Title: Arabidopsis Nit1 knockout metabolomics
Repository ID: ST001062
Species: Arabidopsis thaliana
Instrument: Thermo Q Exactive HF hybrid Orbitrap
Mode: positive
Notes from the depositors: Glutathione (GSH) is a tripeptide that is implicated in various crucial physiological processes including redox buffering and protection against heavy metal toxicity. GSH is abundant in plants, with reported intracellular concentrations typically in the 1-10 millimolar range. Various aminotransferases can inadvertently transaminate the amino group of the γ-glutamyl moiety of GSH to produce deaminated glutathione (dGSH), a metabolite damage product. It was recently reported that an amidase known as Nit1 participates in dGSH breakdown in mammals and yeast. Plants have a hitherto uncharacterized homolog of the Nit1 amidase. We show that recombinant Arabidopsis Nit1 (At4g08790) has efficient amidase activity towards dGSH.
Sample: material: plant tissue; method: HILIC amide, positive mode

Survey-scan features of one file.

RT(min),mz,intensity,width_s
5.21,137.0963,8.6e5,3
5.22,284.1343,1.4e6,5
5.23,254.0848,3.4e6,3
5.23,416.1377,3.4e6,3
5.23,132.0479,2.6e6,3
5.23,520.3403,1.4e6,3
5.23,252.0903,1.0e6,4
5.23,341.1348,9.7e5,5
5.23,324.1082,8.4e5,5
5.24,213.0365,5.3e6,4
5.24,73.0649,2.2e6,3
5.24,297.1548,1.9e6,9
5.24,525.3642,1.3e6,5
5.25,166.0725,1.8e6,5
5.25,145.0497,1.7e6,5
5.25,97.0286,1.0e6,6
5.25,127.0391,9.0e5,6
5.25,85.0285,1.3e6,4
5.26,130.0502,4.3e6,2
5.27,205.0433,5.3e6,3
5.27,479.0795,5.2e6,3
5.27,117.0574,4.2e6,3
5.27,177.0483,3.3e6,3
5.27,513.1332,3.0e6,3
5.27,96.0445,2.2e6,2
5.27,319.1449,2.2e6,3
5.27,147.0554,1.7e6,3
5.27,518.3248,1.5e6,3
5.27,99.7785,1.3e6,3
5.27,189.0483,1.2e6,3
5.27,368.2283,4.7e6,5
5.27,558.1912,2.7e6,3
5.27,381.1121,1.6e6,3
5.27,145.0525,9.5e5,3
5.27,351.2018,9.4e5,5
5.27,135.1169,9.0e5,5
5.28,202.1804,2.0e6,5
5.28,448.1818,1.9e6,6
5.28,135.1017,1.8e6,11
5.28,538.1927,1.6e6,3
5.28,404.1950,1.3e6,5
5.28,383.2181,1.2e6,3
5.28,269.1022,1.2e6,7
5.28,225.1487,1.0e6,10
5.28,207.1052,1.0e6,5
5.30,162.0949,5.7e6,3
5.30,88.0758,3.8e6,15
5.30,324.1479,2.3e6,3
5.30,96.0445,6.1e6,3
5.30,319.1367,3.3e6,3
5.30,129.1023,2.0e6,9
5.30,350.1273,1.5e6,4
5.30,428.1604,1.2e6,3
5.30,275.1105,1.2e6,3
5.30,335.1106,1.0e6,6
5.31,66.1156,1.4e6,2
5.32,208.0827,3.3e6,3
5.32,370.1357,2.7e6,3
5.33,68.1296,1.6e6,4
5.33,169.2573,6.1e6,3
5.33,346.1501,3.0e6,4
5.33,513.1210,2.7e6,2
5.33,118.0652,2.2e6,3
5.33,496.0931,8.7e5,2
5.33,114.0915,8.3e5,9
5.34,170.1402,3.3e6,4
5.34,294.0976,2.7e6,3
5.34,520.3405,2.4e6,2
5.34,325.1762,9.5e5,5
5.34,84.1261,9.2e5,4
5.34,175.1483,8.1e5,5
5.35,464.2133,3.1e6,3
5.35,214.0852,9.0e5,4
5.36,496.3403,2.7e6,2
5.36,76.0758,1.8e6,2
5.36,485.1426,1.0e6,2
5.36,469.1674,9.9e5,2
5.36,474.2339,9.3e5,3
5.37,303.1055,2.7e6,3
5.37,99.0554,1.3e6,1
5.37,319.0794,1.1e6,3
5.37,518.3248,1.5e6,3
5.38,298.1500,6.2e6,5
5.38,232.1295,2.5e6,3
5.38,118.0652,2.0e6,2
5.38,101.0599,1.8e6,5
5.38,512.3622,1.0e6,2
5.39,99.0554,4.8e6,3
5.39,81.0449,2.0e6,3
5.40,134.0813,5.1e6,3
5.40,144.0657,1.8e6,5
5.40,807.3455,1.7e6,6
5.40,520.3405,9.9e5,2
5.41,84.0445,1.3e6,65
5.41,310.1475,6.6e6,4
5.41,104.1071,4.8e6,5
5.41,247.0750,1.8e6,3
5.41,496.3405,1.5e6,2
5.41,428.1556,1.1e6,3
5.42,363.0690,7.1e6,3
5.42,531.1286,4.1e6,5
5.42,191.0486,3.5e6,7
5.42,385.1246,2.6e6,5
5.42,703.1490,2.3e6,3
5.42,719.1227,1.7e6,5
5.42,220.1082,1.3e6,2
5.42,488.1402,8.9e5,3
5.44,90.0914,1.8e6,1
5.44,91.0543,2.1e6,6
5.44,139.0949,1.1e6,5
5.45,366.1777,1.9e6,6
5.45,234.1240,1.5e6,4
5.45,110.0602,8.1e5,5
5.46,698.1936,6.6e6,5
5.46,499.1055,3.6e6,2
5.46,89.5264,3.5e6,5
5.46,147.0442,2.6e6,5
5.46,89.5282,2.2e6,5
5.46,119.0493,1.6e6,5
5.46,482.0789,1.3e6,2
5.46,175.1484,8.2e5,3
5.47,270.1550,5.8e6,5
5.47,399.1403,4.7e6,5
5.47,253.1284,4.5e6,5
5.47,130.0500,4.5e6,14
5.47,175.0392,3.2e6,5
5.47,340.0792,1.9e6,6
5.47,161.0995,8.7e5,4
5.47,538.1925,8.3e5,2
5.47,118.0652,2.5e6,14
5.47,120.0657,1.1e6,4
5.47,174.0552,9.4e5,4
5.47,225.0759,8.9e5,4
5.47,306.1088,8.5e5,3
5.48,307.1768,3.9e6,4
5.48,457.2071,2.2e6,5
5.48,126.0663,1.9e6,4
5.48,92.0370,1.3e6,2
5.48,133.1012,8.4e5,3
5.48,399.2167,8.3e5,3
5.49,122.0683,2.2e6,5
5.49,209.1539,8.4e5,5
5.50,344.1167,5.1e6,4
5.50,163.0867,1.5e6,5
5.51,146.0635,5.0e6,56
5.51,96.0809,4.9e6,3
5.51,453.1036,4.2e6,3
5.51,145.0496,2.3e6,5
5.51,316.1393,2.0e6,5
5.51,70.0653,1.7e6,1
5.51,436.0767,1.7e6,3
5.51,154.0864,1.6e6,8
5.51,85.0285,1.5e6,4
5.51,402.2128,1.4e6,2
5.51,163.0602,1.0e6,4
5.51,434.2025,9.5e5,5
5.51,127.0391,8.9e5,5
5.52,191.1432,5.6e6,5
5.52,229.1074,2.4e6,3
5.52,328.1605,1.3e6,5
5.52,406.1712,1.2e6,8
5.52,252.0869,1.2e6,3
5.52,310.1864,1.1e6,3
5.52,474.2339,9.0e5,6
5.52,378.1021,8.8e5,4
5.52,100.0758,7.5e6,5
5.52,647.2719,5.8e6,3
5.52,428.1555,5.6e6,5
5.52,148.0792,5.3e6,3
5.52,310.1323,2.0e6,3
5.52,395.1313,1.1e6,3
5.52,307.1226,1.1e6,5
5.53,544.2757,2.6e6,3
5.53,116.1071,1.5e6,5
5.53,407.2028,1.2e6,4
5.54,159.0514,6.7e6,3
5.54,352.1970,3.2e6,3
5.54,113.0234,2.2e6,6
5.54,245.1498,2.2e6,5
5.54,74.0713,1.9e6,5
5.54,275.0765,1.7e6,7
5.55,127.1231,3.1e6,5
5.55,87.0742,2.0e6,2
5.55,116.0456,1.2e6,3
5.55,61.0399,9.3e5,6
5.56,362.1449,6.5e6,4
5.56,368.1918,1.3e6,3
5.56,92.0369,1.3e6,4
5.56,495.1629,9.5e5,2
5.56,479.1888,9.2e5,3
5.56,84.0809,9.1e5,6
5.56,318.2027,8.8e5,3
5.56,87.0753,1.4e6,4
5.56,178.0500,1.2e6,5
5.56,534.4157,1.1e6,4
5.56,283.2383,9.6e5,4
5.56,424.2179,8.3e5,2
5.57,301.1584,2.5e6,4
5.57,275.1970,1.2e6,5
5.58,382.1711,1.5e6,4
5.58,461.1446,1.1e6,3
5.58,184.1447,9.4e5,6
5.58,88.3033,1.8e6,5
5.58,87.8493,1.8e6,4
5.59,129.1023,2.3e6,18
5.59,131.0947,1.7e6,5
5.59,231.1342,1.3e6,4
5.60,214.0777,8.7e5,3
5.60,124.0871,8.5e5,8
5.61,158.0272,5.0e6,15
5.61,216.0857,4.8e6,30
5.61,538.1327,8.6e5,6
5.62,374.0764,3.1e6,4
5.62,229.1073,2.8e6,4
5.62,212.0235,2.2e6,4
5.62,396.0584,1.3e6,4
5.62,85.0285,1.2e6,4
5.63,312.1292,6.6e6,5
5.63,287.1104,5.9e6,4
5.63,379.0430,4.8e6,5
5.63,303.0844,4.8e6,4
5.63,179.0739,2.3e6,3
5.63,129.1023,2.2e6,5
5.63,429.1736,1.8e6,2
5.63,363.0691,1.8e6,4
5.63,491.1665,1.8e6,3
5.63,145.0497,1.7e6,5
5.63,368.1919,1.4e6,3
5.63,333.0585,1.3e6,5
5.63,310.1863,1.3e6,4
5.63,424.2182,1.1e6,2
5.63,422.2025,1.0e6,4
5.63,363.1089,9.5e5,2
5.63,317.0846,9.1e5,6
5.63,445.1477,8.8e5,2
5.64,156.1133,5.1e6,4
5.64,161.0632,1.9e6,3
5.64,444.2445,1.3e6,4
5.64,386.1449,1.2e6,4
5.64,190.0976,1.2e6,4
5.64,345.1297,1.0e6,4
5.64,92.0370,8.9e5,7
5.64,134.1177,7.1e6,2
5.65,466.2934,3.6e6,4
5.65,495.1842,1.2e6,5
5.66,219.1528,3.8e6,4
5.66,268.1039,1.5e6,3
5.66,511.1582,1.4e6,4
5.66,430.1568,1.1e6,3
5.66,452.1299,8.7e5,4
5.67,113.0476,1.4e6,2
5.67,584.2457,1.3e6,2
5.67,338.1238,9.3e5,2
5.67,104.1071,1.9e6,15
5.67,120.1020,1.3e6,4
5.67,224.0911,9.6e5,3
5.68,130.0500,3.7e6,20
5.68,479.1895,1.9e6,3
5.68,495.1630,1.7e6,3
5.68,614.2448,1.6e6,3
5.69,568.2507,4.1e6,3
5.69,207.1382,1.5e6,5
5.69,515.2606,1.3e6,3
5.69,388.1608,9.6e5,4
5.70,191.1432,7.2e6,3
5.70,439.1967,5.3e6,3
5.70,490.2287,4.4e6,5
5.70,474.2339,4.0e6,4
5.70,208.0641,2.6e6,3
5.70,237.1124,2.3e6,4
5.70,118.0652,2.1e6,10
5.70,318.1551,2.1e6,3
5.70,133.1013,2.1e6,3
5.70,502.2651,1.8e6,3
5.70,137.0962,1.6e6,3
5.70,421.1860,1.4e6,3
5.70,516.1804,1.0e6,3
5.70,409.1245,8.5e5,3
5.70,275.1427,8.3e5,7
5.71,473.2023,2.7e6,4
5.71,225.1487,2.1e6,4
5.71,127.0867,1.8e6,4
5.71,455.1914,9.5e5,4
5.71,276.1268,4.6e6,3
5.71,102.1279,2.2e6,7
5.71,250.1288,1.3e6,7
5.72,74.0601,3.7e6,3
5.73,374.0765,7.0e6,3
5.73,616.0864,4.0e6,3
5.73,163.0402,2.6e6,3
5.73,82.0652,1.7e6,4
5.73,294.1010,1.3e6,3
5.73,504.1575,9.7e5,3
5.73,87.0264,9.4e5,4
5.73,81.0216,9.2e5,3
5.73,85.5242,8.1e5,3
5.73,114.0374,3.1e6,3
5.73,422.1660,1.7e6,3
5.73,309.0830,9.9e5,3
5.74,209.1539,2.7e6,8
5.74,422.0613,2.1e6,3
5.74,147.0766,1.3e6,4
5.74,130.0687,1.2e6,4
5.74,192.0656,1.1e6,4
5.76,272.1132,3.0e6,4
5.77,119.0163,2.9e6,6
5.77,95.0605,8.1e5,3
5.78,625.1770,5.2e6,2
5.78,170.1177,1.6e6,32
5.78,302.1239,1.6e6,7
5.78,492.2445,9.4e5,3
5.78,133.0801,8.7e5,4
5.79,156.1133,3.7e6,3
5.79,388.1607,3.4e6,3
5.79,573.4885,3.1e6,3
5.79,575.5042,2.9e6,3
5.79,852.5596,1.2e6,3
5.79,305.0872,1.1e6,6
5.80,343.0886,2.8e6,4
5.80,235.1192,1.7e6,3
5.80,116.1072,1.6e6,4
5.80,298.1500,1.5e6,14
5.80,492.2085,1.3e6,3
5.80,850.5449,1.2e6,3
5.81,631.2770,2.2e6,4
5.81,207.1383,9.4e5,5
5.81,205.1226,9.3e5,4
5.82,180.0869,8.2e5,3
5.83,490.2290,3.7e6,3
5.83,144.9823,2.1e6,26
5.83,102.1279,2.0e6,3
5.83,305.1500,1.9e6,3
5.83,409.1112,1.6e6,3
5.83,425.0850,1.1e6,3
5.84,144.0657,2.7e6,3
5.84,152.0742,2.5e6,3
5.84,338.1240,2.2e6,3
5.84,500.1768,2.0e6,2
5.84,538.1329,1.8e6,2
5.84,522.1590,1.2e6,2
5.84,130.0653,1.1e6,2
5.84,228.0981,1.1e6,3
5.85,265.1187,2.8e6,4
5.85,422.2028,1.2e6,3
5.86,160.0970,4.7e6,2
5.86,381.2026,2.5e6,3
5.86,118.0653,1.8e6,6
5.86,84.0445,1.4e6,17
5.87,156.1134,5.0e6,5
5.87,471.1984,3.2e6,5
5.87,134.0635,1.2e6,1
5.87,116.0708,1.2e6,15
5.87,366.1764,1.0e6,3
5.87,363.1053,8.8e5,4
5.87,379.0794,8.6e5,4
5.87,358.1501,4.4e6,5
5.87,112.0507,2.9e6,3
5.87,501.1875,2.0e6,3
5.87,112.0395,1.0e6,9
5.87,471.1773,9.1e5,3
5.88,160.0970,5.0e6,3
5.88,134.0635,2.0e6,2
5.88,314.0921,1.7e6,3
5.88,384.1658,1.3e6,6
5.89,172.0970,5.7e6,4
5.89,633.2927,2.3e6,3
5.89,102.0915,2.1e6,4
5.89,210.1353,1.6e6,2
5.89,339.1079,1.3e6,4
5.89,146.9805,8.8e5,26
5.89,193.1588,8.8e5,7
5.90,374.1450,2.3e6,3
5.91,165.0946,3.8e6,3
5.91,327.1477,1.9e6,3
5.91,433.1135,2.7e6,3
5.91,552.2081,2.6e6,3
5.91,287.0553,1.0e6,3
5.91,385.1245,1.0e6,7
5.91,205.1372,9.6e5,3
5.91,66.1279,9.1e5,2
5.91,367.1691,8.7e5,5
5.92,371.1454,8.4e5,3
5.94,305.1500,2.7e6,2
5.94,91.0544,1.2e6,6
5.94,719.1228,1.1e6,6
5.94,188.1283,9.3e5,32
5.94,307.1656,8.7e5,3
5.95,341.0872,7.4e6,5
5.95,398.1848,5.9e6,3
5.95,698.1935,5.4e6,5
5.95,175.0392,4.2e6,5
5.95,703.1489,3.2e6,6
5.95,147.0442,2.2e6,5
5.95,340.0793,1.8e6,4
5.95,409.0899,1.5e6,2
5.95,119.0493,1.3e6,5
5.95,219.1163,1.1e6,2
5.95,148.0606,1.1e6,7
5.95,541.3592,8.9e5,4
5.95,236.1316,8.6e5,3
